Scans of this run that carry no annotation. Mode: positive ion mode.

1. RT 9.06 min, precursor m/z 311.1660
m/z (Th),Rel. Int.
91.0606,60
97.0326,48
109.1030,54
120.0850,40
136.0638,80
149.1366,32
157.1025,50
159.1165,34
191.1443,35
191.1520,30
192.1491,34
201.1375,61
205.1969,29
209.1029,100
215.1462,32
235.1703,33
239.1751,33
240.1337,33
250.0704,37
251.1362,32
251.1574,32
255.1357,68
264.1058,46
271.2017,50
276.0953,54
293.1899,39
294.1377,30
311.1632,35

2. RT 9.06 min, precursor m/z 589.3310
m/z (Th),Rel. Int.
123.1137,24
158.9580,31
231.1392,39
245.1559,23
265.1093,25
267.1670,23
283.1998,33
285.1365,33
290.1779,27
297.2406,43
315.1040,26
323.2605,27
333.1650,24
353.1743,42
359.1833,34
367.1513,48
404.0899,28
427.2189,25
429.1847,100
452.2139,38
464.0612,24
532.1064,24
545.1444,50
548.2699,48
549.2723,31
550.0588,24
572.2194,25
581.2836,33

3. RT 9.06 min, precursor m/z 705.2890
m/z (Th),Rel. Int.
109.0650,7
113.0221,7
212.0960,8
220.1506,10
228.0459,11
271.1672,7
309.1118,8
315.1910,9
350.8462,11
355.0956,7
361.1342,10
361.2309,12
367.1569,9
371.1747,18
383.1503,18
383.9645,7
384.0583,7
384.1272,13
385.1305,12
440.2419,10
522.2446,12
600.3206,8
628.7953,8
659.2641,16
659.3911,13
666.3682,7
682.2323,7
705.2853,100

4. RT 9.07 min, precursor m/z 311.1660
m/z (Th),Rel. Int.
93.0689,58
95.0893,25
107.0945,48
109.0591,27
110.1056,49
138.9394,29
143.0895,32
148.1160,39
159.0849,29
159.0931,37
165.0576,29
175.0678,29
191.1484,40
195.1207,30
208.0894,43
209.0936,100
215.1680,35
219.1091,36
223.1448,32
225.1621,29
235.1299,26
241.1341,29
251.1003,27
252.1305,26
264.0921,29
265.1644,82
283.1224,51
294.1361,76

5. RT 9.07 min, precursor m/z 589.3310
m/z (Th),Rel. Int.
100.0717,38
111.0841,32
144.1016,26
152.0957,32
168.9816,32
276.1850,27
277.2175,26
289.1674,100
327.2209,26
341.8599,41
381.0980,29
382.0905,29
385.2054,33
388.3270,36
416.1122,31
434.2498,36
452.2008,62
455.2778,27
456.1491,36
470.2017,27
486.5070,31
505.2674,35
506.2551,35
513.2744,36
517.7777,44
543.3476,27
554.2834,50
572.3655,56

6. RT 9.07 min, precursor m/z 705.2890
m/z (Th),Rel. Int.
209.1159,3
304.2167,6
320.1534,3
337.1104,3
340.1222,2
347.2161,3
367.1530,5
372.1819,4
374.1671,4
383.1031,2
383.1287,5
383.1459,8
383.2791,3
392.2664,3
421.8245,3
431.2281,3
433.1073,3
447.0365,3
461.1896,3
468.2976,3
507.7562,4
545.2033,3
548.4305,3
643.3268,3
656.6301,7
674.3247,4
687.4377,3
705.2973,100

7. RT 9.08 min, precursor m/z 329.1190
m/z (Th),Rel. Int.
81.0718,29
93.0700,31
113.1018,38
133.1077,69
159.1166,53
163.0748,31
175.0959,32
192.0945,28
206.8926,42
233.0940,65
233.1103,30
249.0807,50
251.1909,43
253.1983,30
256.1730,100
268.2033,44
269.1011,34
270.1778,33
270.1939,44
279.2238,30
282.3232,79
289.1575,53
289.1904,48
302.2390,43
307.9449,60
311.1913,53
311.2735,64
312.2740,38

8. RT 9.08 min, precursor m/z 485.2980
m/z (Th),Rel. Int.
108.0828,18
192.9547,27
199.1441,14
227.0575,13
252.7752,15
308.1683,16
361.1298,41
361.1433,57
362.1372,92
363.1312,52
363.1505,34
367.1461,14
367.1591,20
370.2915,13
401.2687,15
412.0390,12
425.7006,13
426.1878,14
428.3059,13
429.0161,15
440.1822,17
444.2026,24
444.2852,16
445.2669,25
445.2925,26
449.2910,16
480.0324,13
485.2999,100

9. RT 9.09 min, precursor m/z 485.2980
m/z (Th),Rel. Int.
140.0700,15
153.1006,17
179.0696,16
195.1511,43
219.1354,14
249.1453,17
267.1252,14
291.2366,34
306.1755,15
330.1771,15
340.1469,18
361.1459,44
362.1347,100
362.1555,53
363.1391,89
363.1551,52
367.1474,73
367.1723,33
368.1671,25
369.1681,22
402.7603,14
402.9340,14
416.2339,15
425.9043,43
445.1999,23
445.2575,16
468.3108,27
485.2914,84

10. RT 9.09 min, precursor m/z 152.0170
m/z (Th),Rel. Int.
69.9934,35
69.9966,13
70.9887,18
97.9620,48
98.9637,52
100.9581,38
109.0663,12
110.0404,13
124.9639,100
126.0527,11
126.9517,12
126.9609,9
127.0562,37
149.9091,11
150.0464,25

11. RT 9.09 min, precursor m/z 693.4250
m/z (Th),Rel. Int.
144.0734,12
151.0720,12
161.9530,17
173.1436,19
250.1453,28
257.9319,12
315.1943,15
358.1649,14
363.2247,12
405.0804,12
440.2487,18
448.7968,29
472.1924,19
486.2803,36
489.0739,12
510.7058,16
517.9851,12
519.7163,13
552.9451,29
607.1177,12
610.5797,12
612.1190,18
612.2924,17
648.3221,14
652.2625,21
652.9899,14
656.4122,12
693.4146,100

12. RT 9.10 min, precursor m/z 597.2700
m/z (Th),Rel. Int.
110.0340,22
210.0690,19
210.0894,100
258.1199,22
291.1912,29
309.1315,22
311.1583,23
312.1562,30
319.2177,20
331.2569,32
340.1553,22
389.1490,21
389.2008,20
443.1631,28
452.1421,21
456.2410,48
475.2569,25
481.9214,42
486.7523,29
504.2472,23
512.2716,46
523.2778,28
527.4866,27
537.3147,35
556.2650,20
557.3386,22
561.2385,22
597.2673,82

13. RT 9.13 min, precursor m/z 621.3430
m/z (Th),Rel. Int.
133.0889,10
137.0563,10
139.0462,39
144.0793,14
148.0799,18
174.1344,9
188.9208,14
207.0948,17
225.1105,11
234.1673,8
300.1986,9
311.1307,12
316.2009,11
326.2342,9
342.2148,13
376.1506,10
402.1971,12
406.2383,10
430.0235,11
434.9805,9
462.2148,15
498.0861,9
499.7377,10
557.2275,9
577.2759,9
579.1224,13
604.4143,20
621.3454,100

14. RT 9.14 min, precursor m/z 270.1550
m/z (Th),Rel. Int.
71.0947,20
95.0832,32
95.0913,58
109.0991,15
117.0703,12
145.0671,15
157.1091,20
158.1030,24
162.0294,21
166.0755,13
174.1108,19
180.0983,14
183.1176,20
184.1117,16
196.1221,30
199.1407,33
200.1105,76
212.1137,19
212.1461,15
224.1393,19
227.1629,14
240.0989,12
240.1756,45
241.1044,17
252.1684,29
252.1797,100
253.1609,12
253.1817,39

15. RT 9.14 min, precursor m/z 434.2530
m/z (Th),Rel. Int.
121.0985,6
133.0996,4
165.1603,4
187.1439,4
191.0992,6
191.1481,21
192.1395,5
219.1391,62
229.1254,5
235.1761,5
239.1263,5
247.1381,20
251.1632,27
251.1727,12
252.1715,16
265.1852,9
279.1403,4
279.1613,100
280.1651,12
283.1867,11
293.1703,9
309.1892,6
311.1778,8
357.0500,5
357.2461,6
376.9488,4
389.2060,4
399.2369,7

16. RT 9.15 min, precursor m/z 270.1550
m/z (Th),Rel. Int.
81.0740,17
83.0879,22
95.0820,37
130.0701,22
148.0981,34
150.1449,24
160.1109,25
183.0862,46
183.1111,32
185.1197,42
196.1196,53
199.1363,29
199.1495,19
200.1113,96
208.1059,22
210.1242,68
211.1140,27
213.1493,45
214.1245,50
224.1628,32
225.1677,32
228.0880,19
228.2038,28
237.1490,32
241.0878,25
247.1342,18
251.1009,18
252.1740,100

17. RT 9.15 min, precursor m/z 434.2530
m/z (Th),Rel. Int.
163.1428,11
164.0719,7
173.1100,8
191.1069,14
191.1391,9
191.1523,18
207.1132,10
219.1349,38
219.1436,50
220.1467,11
251.1687,67
252.1663,14
252.1790,16
257.1197,8
262.1636,9
265.1777,12
279.1608,100
283.1942,10
321.0664,8
326.1991,8
344.2081,8
355.1375,7
360.1182,15
375.3247,14
393.1960,7
394.1993,11
417.3436,8
434.2509,8

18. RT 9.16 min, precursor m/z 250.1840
m/z (Th),Rel. Int.
69.0698,5
81.0675,5
91.0548,10
93.0680,5
95.0804,6
112.0779,6
119.0854,4
121.1008,17
131.0883,6
145.1079,7
147.1170,6
147.1236,4
173.1373,7
179.0789,5
181.0929,7
194.1035,9
195.1067,5
195.1220,8
205.2017,6
207.1006,6
208.1113,26
208.1426,7
209.1158,9
220.1178,5
221.1226,100
222.1200,6
235.1403,7
250.1861,4

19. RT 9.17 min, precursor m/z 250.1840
m/z (Th),Rel. Int.
93.0679,6
106.9775,5
107.0904,9
112.0721,6
116.9698,7
121.1104,6
126.0940,13
130.0797,7
135.0809,7
137.1034,5
152.1128,9
165.0763,6
167.0867,6
177.1740,6
194.0942,9
194.1153,7
195.1179,9
207.1020,6
208.1151,38
220.1140,10
221.1218,100
221.1426,7
222.1227,20
222.1389,6
235.1373,7
235.1513,14
236.1188,6
250.1831,14

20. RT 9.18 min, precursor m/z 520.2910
m/z (Th),Rel. Int.
156.9907,4
207.1429,4
231.1749,4
259.1706,10
269.2221,5
287.1683,9
291.1936,4
291.2044,6
305.1678,4
319.1897,23
320.1949,7
331.0314,4
337.1735,4
347.1817,22
351.2187,11
379.2136,100
379.2263,41
380.2161,35
383.2541,7
411.2350,35
415.3259,4
431.8426,4
435.2294,6
443.2582,8
443.2879,6
472.2883,5
479.3041,4
481.3235,5

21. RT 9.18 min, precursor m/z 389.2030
m/z (Th),Rel. Int.
121.0640,27
135.1111,27
149.0837,31
163.1169,28
179.0612,33
180.9844,33
187.1495,28
204.1125,24
205.8402,47
207.0653,36
221.1565,24
225.1021,24
228.1761,30
268.1468,31
273.1624,26
290.0869,28
290.2251,63
294.1542,31
329.1897,26
344.1573,26
348.1715,38
348.1967,27
348.2507,31
349.1901,100
357.2095,28
372.2719,33
382.0089,32
383.1170,26

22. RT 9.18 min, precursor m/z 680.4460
m/z (Th),Rel. Int.
101.1153,58
160.1342,54
162.1519,52
166.0887,40
256.1070,35
301.1130,38
319.1847,56
359.1111,85
359.1793,35
375.9576,40
379.7058,38
389.3340,35
395.9300,44
398.2288,73
414.8754,100
424.1104,60
494.2051,79
529.3120,38
562.7637,38
563.1747,87
577.3588,42
581.2609,46
593.6127,56
609.1523,85
624.1293,46
654.2658,56
662.7712,37
674.3214,40

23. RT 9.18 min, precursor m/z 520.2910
m/z (Th),Rel. Int.
151.1094,3
199.1455,5
205.1160,4
217.1278,4
231.1833,5
259.1729,10
287.1642,9
291.1930,6
297.1372,5
319.1875,20
323.1546,5
331.0899,3
347.1769,6
347.1941,35
351.2076,5
351.2248,9
352.2263,6
379.2139,100
380.2174,11
380.2313,7
383.2467,8
411.2375,14
411.2601,5
412.2429,5
433.2446,3
443.2703,7
479.3121,11
480.3296,3

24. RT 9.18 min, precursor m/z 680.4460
m/z (Th),Rel. Int.
158.0295,67
229.0886,59
245.1147,46
274.1248,59
281.0193,64
342.1685,51
367.1571,51
369.1522,59
446.1232,54
449.2789,51
452.1057,69
554.7476,49
568.8312,51
594.0503,46
594.2997,46
603.3284,46
638.8465,69
639.3778,100
664.2451,46
667.0748,67

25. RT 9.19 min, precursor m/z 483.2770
m/z (Th),Rel. Int.
105.0372,76
123.0531,80
133.0908,37
167.0385,68
176.0363,59
177.1517,39
192.9868,41
208.0526,41
215.0314,41
230.0334,39
261.1473,68
279.2366,51
281.0120,41
307.2139,44
317.1524,76
318.1854,51
330.8776,61
339.1552,63
339.1872,68
345.2307,46
357.1545,39
405.2081,41
419.0144,46
419.2077,42
427.2194,44
443.2398,100
443.3207,41
483.2739,76

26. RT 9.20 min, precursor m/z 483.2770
m/z (Th),Rel. Int.
97.0699,48
111.0621,29
133.0960,27
147.0156,22
167.0472,23
171.1203,22
190.9632,31
203.1752,26
210.0871,41
235.1357,22
263.1464,26
283.1126,46
284.1338,48
285.1826,29
321.2124,46
327.2784,82
341.0896,23
361.9778,26
364.1637,33
367.2265,27
381.2077,25
395.0401,22
423.1794,46
438.3523,30
441.2372,30
443.2295,43
443.2984,43
483.2835,100

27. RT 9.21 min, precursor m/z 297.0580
m/z (Th),Rel. Int.
93.0326,4
93.0685,5
95.0861,9
98.9780,5
107.0876,4
109.1002,6
122.0950,4
133.1037,4
178.1325,4
184.1010,6
209.0975,4
211.1253,7
212.0657,4
213.1631,7
214.1529,4
216.1837,6
218.1174,4
239.0959,5
251.0890,10
251.0986,15
251.1445,4
252.0918,6
265.1046,100
266.1099,24
268.0957,5
280.1273,70
280.1763,6
281.1204,6

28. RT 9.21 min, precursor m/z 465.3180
m/z (Th),Rel. Int.
137.0619,3
163.0857,3
221.0522,6
263.1763,5
279.0968,6
281.1895,6
284.2224,4
301.2145,7
312.2593,4
325.7845,5
340.1590,4
354.1412,6
364.0710,6
375.3086,3
376.3676,7
389.1844,4
405.3095,19
405.3255,3
418.3455,100
419.3435,13
421.4993,7
425.2298,4
425.2674,4
426.2419,3
429.2423,6
447.2098,3
463.7859,4
465.3199,8

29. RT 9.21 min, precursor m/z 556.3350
m/z (Th),Rel. Int.
87.0414,68
87.0531,67
189.1237,38
224.1327,57
225.0583,38
233.0922,40
244.1198,49
307.0419,41
309.1345,48
331.1490,59
335.2090,44
355.1589,48
361.1941,44
370.0682,49
371.1613,40
373.1164,52
373.1891,100
373.2106,40
382.9789,37
403.1508,38
429.2166,33
435.2182,37
478.2582,49
495.3374,38
497.2970,46
512.3298,37
515.3451,47
539.2880,38

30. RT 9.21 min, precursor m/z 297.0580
m/z (Th),Rel. Int.
67.0525,5
81.0689,5
95.0866,9
107.0902,6
117.0716,4
169.1552,4
192.0945,4
194.9972,5
196.1133,5
211.0622,5
220.1738,5
224.0637,8
236.0691,7
237.0734,6
238.1067,4
251.0848,11
251.1036,13
263.1458,4
265.1057,100
266.1103,20
266.1233,12
280.1113,9
280.1293,46
281.1301,20
281.1488,8
282.0595,5
283.1406,6
288.1979,4

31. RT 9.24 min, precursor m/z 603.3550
m/z (Th),Rel. Int.
113.1002,9
159.0758,5
167.1177,5
175.1521,6
202.1975,6
211.0896,9
216.1697,5
223.1253,9
261.1787,6
262.1578,8
281.1602,6
308.2217,11
335.1673,7
342.8452,6
353.2510,11
362.1998,6
363.1896,8
364.2091,6
399.1662,5
407.2183,5
472.2726,17
499.2180,10
517.0986,6
517.1359,5
559.1354,7
563.1190,8
585.1758,6
603.3555,100

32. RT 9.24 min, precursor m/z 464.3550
m/z (Th),Rel. Int.
97.0384,27
100.1105,33
111.0796,30
151.0748,36
163.0777,39
189.0539,26
265.8912,27
266.1216,70
270.1820,31
281.1189,26
296.2202,30
302.1979,77
307.0840,30
317.2379,41
318.0344,41
321.2696,32
323.1581,42
325.1487,30
326.2119,30
347.1914,27
357.0877,30
363.1641,25
383.2963,28
387.1665,31
390.2036,28
423.1953,90
423.2706,100
428.3178,67

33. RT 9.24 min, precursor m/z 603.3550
m/z (Th),Rel. Int.
123.0848,61
135.0849,51
136.0517,55
219.1007,47
247.0898,39
285.1118,49
307.1744,41
313.2241,78
319.1246,49
344.2286,41
357.1457,49
371.1865,55
405.1732,43
417.1961,43
429.2887,71
435.2977,100
453.2560,43
477.4140,71
481.2619,57
487.2808,51
490.0868,49
521.9641,53
563.0282,43
578.8602,57
583.2363,41
587.3976,49
588.6603,47
591.7285,53

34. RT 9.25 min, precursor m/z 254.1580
m/z (Th),Rel. Int.
81.0719,30
103.9288,36
105.0744,30
110.9724,29
111.0739,100
121.1027,94
143.0870,22
149.0902,22
165.0681,29
165.0763,30
169.0745,22
171.0972,48
180.0890,47
182.0942,26
195.1194,26
198.9182,23
208.1234,26
210.1149,41
211.1408,39
212.0556,38
213.1241,61
221.1328,35
224.1332,33
224.1429,94
239.0715,81
239.1352,31
246.1626,48
254.1551,67

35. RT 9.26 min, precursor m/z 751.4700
m/z (Th),Rel. Int.
126.9403,23
169.1345,17
173.1039,100
191.0066,16
397.1314,34
411.7020,16
417.3021,23
439.0727,18
443.1703,22
443.8334,16
449.0695,18
472.2610,14
474.2535,15
484.7062,26
487.3533,15
525.2765,22
573.1895,14
606.9732,17
667.1580,25
669.2472,16
669.2736,22
695.2518,18
705.1899,14
709.3994,18
710.9171,14
711.2510,19
734.4352,19
738.2671,19

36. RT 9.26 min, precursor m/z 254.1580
m/z (Th),Rel. Int.
95.0839,22
112.0747,21
121.1011,100
130.1507,19
141.0692,19
155.0911,22
157.1063,30
158.0937,20
171.1151,41
172.0536,26
173.9221,31
174.0308,31
182.1028,49
196.0826,31
196.1116,20
197.1303,44
206.1089,27
210.1341,35
212.1413,36
224.1040,28
224.1126,57
224.1354,33
225.1179,60
225.1512,20
239.0882,36
239.1369,22
240.1696,39
254.1594,69

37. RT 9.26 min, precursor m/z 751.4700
m/z (Th),Rel. Int.
134.0626,70
160.9586,64
191.0665,55
212.1675,48
359.1472,77
397.1751,59
402.1812,68
407.1709,55
415.2048,50
415.2211,64
435.1741,48
471.3710,86
488.2043,55
515.3389,45
530.8508,55
545.3522,52
553.2230,45
569.2374,100
575.8123,45
622.2455,57
640.8974,50
649.2243,68
665.3389,52
671.3241,59
679.4711,57
711.2596,75
734.3659,50
741.4180,52

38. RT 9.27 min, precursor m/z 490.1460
m/z (Th),Rel. Int.
174.0997,17
219.1113,28
249.1995,17
249.2099,43
257.0684,28
257.0879,100
277.1630,17
290.1042,25
292.1891,28
292.2019,47
292.2126,54
322.0876,17
356.1436,18
364.7324,26
365.2897,24
367.1056,24
367.1209,23
381.1779,19
398.2311,20
408.1198,57
408.1371,41
408.1510,18
409.1263,36
409.1610,24
449.2330,19
461.7117,17
462.2118,34
473.2874,24

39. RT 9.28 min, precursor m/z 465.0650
m/z (Th),Rel. Int.
93.0952,6
142.1638,16
149.0972,10
200.0800,11
233.0775,7
250.1684,12
263.0525,13
277.1519,6
295.1330,100
296.1313,18
296.1426,9
299.1813,6
337.0743,6
337.1755,6
357.1500,22
374.3129,10
378.2437,6
404.2642,6
405.2629,11
405.2925,7
405.3163,6
418.3318,45
418.3487,48
419.3281,6
419.3497,8
424.2259,7
425.1729,13
429.0228,8

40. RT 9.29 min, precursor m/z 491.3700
m/z (Th),Rel. Int.
140.9876,5
151.0718,5
187.1228,5
191.0391,7
191.1320,4
213.0494,5
219.1476,8
233.0842,5
241.1833,5
247.1071,5
249.2110,8
257.1525,7
271.0023,4
272.0939,8
278.1818,11
292.1992,25
293.2019,14
320.2346,5
323.0356,5
368.1133,5
409.0842,7
409.1329,5
410.1296,100
410.1435,35
428.1454,8
431.3486,11
443.3086,5
491.3654,14

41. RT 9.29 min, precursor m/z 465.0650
m/z (Th),Rel. Int.
129.0675,10
147.0836,8
193.0820,6
210.1172,6
229.0808,6
231.1197,6
250.1896,10
259.1656,5
263.0536,8
292.1783,6
295.1278,100
296.1370,41
299.1655,9
337.1801,39
383.2872,13
383.3383,7
393.3448,7
406.3235,6
418.3411,78
418.3565,23
423.2682,8
424.0844,6
424.2399,5
425.1758,12
428.1915,6
436.9901,6
447.0116,5
447.2009,6

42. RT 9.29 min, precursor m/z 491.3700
m/z (Th),Rel. Int.
133.0905,5
162.0162,3
183.1434,4
189.0573,4
195.1072,5
206.0659,5
246.0925,3
250.1387,5
278.9689,3
292.1910,5
292.2067,7
292.2189,4
293.1700,5
293.2147,4
329.1674,3
330.1833,3
363.0545,3
367.0935,5
369.1105,6
385.2468,4
402.3153,3
409.1214,7
409.1327,7
410.1309,100
411.1256,12
428.1411,3
431.3627,7
450.2575,3

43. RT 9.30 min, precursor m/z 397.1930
m/z (Th),Rel. Int.
83.9300,3
84.9637,5
94.0645,2
132.9357,2
161.1304,3
185.1449,2
188.9687,3
219.0213,2
249.0833,3
252.1513,3
261.2047,2
275.1365,2
356.1204,2
357.1492,100
357.1969,6
357.2090,5
357.2248,6
357.2588,4

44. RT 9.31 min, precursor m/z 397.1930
m/z (Th),Rel. Int.
126.1389,2
185.9977,3
237.2349,2
242.1926,2
245.1165,2
266.1932,2
269.1527,3
291.1986,3
312.1249,3
312.2868,3
319.1360,2
329.1572,3
357.1502,100
357.2014,14
357.2198,3
361.7907,3

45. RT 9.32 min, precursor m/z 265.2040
m/z (Th),Rel. Int.
71.0177,63
95.0844,28
96.0948,46
98.9889,44
107.0865,27
116.0600,52
119.0934,47
135.1213,29
137.0737,29
184.1793,42
193.1421,27
199.0303,42
205.1022,30
209.1134,40
215.0942,74
222.0611,82
222.1057,44
232.0881,46
236.1265,28
236.1448,33
238.1241,42
248.1145,40
249.1538,45
250.0448,39
250.0845,83
250.1245,34
250.1577,36
251.1705,100

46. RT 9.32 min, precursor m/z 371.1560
m/z (Th),Rel. Int.
105.0275,11
105.0359,49
110.1066,9
128.0670,8
151.0775,13
161.1348,32
163.1114,17
171.0338,9
173.0613,100
185.1221,9
197.0967,11
202.1570,11
229.1231,10
240.1167,9
241.0519,9
243.0820,17
243.0910,56
267.0658,10
283.1798,22
284.1505,10
290.0984,9
321.1600,9
325.1769,10
330.1658,11
330.1952,16
331.1107,20
331.2182,15
343.2431,14

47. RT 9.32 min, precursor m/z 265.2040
m/z (Th),Rel. Int.
117.0691,43
134.1029,31
137.0686,36
138.0918,47
138.1367,22
143.0783,29
149.1239,25
165.0665,23
166.0857,26
174.1404,23
192.0967,40
195.0802,42
196.1283,51
202.0734,30
209.1438,100
222.1329,23
223.1045,55
235.0536,35
236.0641,31
236.1467,56
237.1436,27
237.1606,29
248.1206,36
250.0803,31
250.1565,38
251.1305,24
251.1696,48
263.2274,24

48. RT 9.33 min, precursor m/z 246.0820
m/z (Th),Rel. Int.
78.0475,13
91.0596,9
118.9246,4
119.0865,7
121.1114,6
124.0811,6
124.0884,14
132.0583,7
137.9691,4
141.0516,4
144.0824,6
146.0724,6
173.1406,6
178.0733,4
186.0926,64
187.0441,5
187.0986,100
188.1053,8
191.0958,11
192.1035,12
202.0689,7
202.2320,4
204.1013,6
205.0997,5
217.0958,4
230.0652,5
231.1055,7
232.0958,12

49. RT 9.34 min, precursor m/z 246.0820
m/z (Th),Rel. Int.
105.0032,15
107.0604,16
118.0895,12
118.9546,9
120.0930,9
124.0884,76
144.0838,14
145.0606,19
145.0672,39
146.0645,8
148.0893,12
157.0526,9
169.0635,8
171.0873,9
172.0732,11
186.0902,90
186.1014,23
187.0963,100
187.1091,27
188.1035,11
191.0901,14
204.0811,14
205.1008,29
205.1110,11
216.0883,8
217.0983,15
231.1215,8
232.1100,12

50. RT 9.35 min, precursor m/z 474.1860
m/z (Th),Rel. Int.
351.0544,3
351.0811,2
351.1287,100
351.1423,38
352.1331,12

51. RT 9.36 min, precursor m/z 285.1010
m/z (Th),Rel. Int.
91.0561,3
123.0818,3
123.1198,4
165.0971,3
169.1009,3
190.9896,3
211.0583,18
211.0718,3
211.1531,4
212.0725,14
212.1485,4
212.1722,4
213.1757,6
225.0759,100
226.0791,39
227.0809,4
233.0615,3
239.0940,20
240.0907,12
241.0876,6
241.1646,5
245.1015,5
253.1035,3
267.1948,4
267.2057,7
268.1274,61
268.1430,9
269.1303,19

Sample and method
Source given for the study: cover crops
Preparation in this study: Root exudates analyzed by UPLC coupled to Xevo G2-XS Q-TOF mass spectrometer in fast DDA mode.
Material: root exudate
Study: CoverCrop RootExudates LCMS/MS DDA
Repository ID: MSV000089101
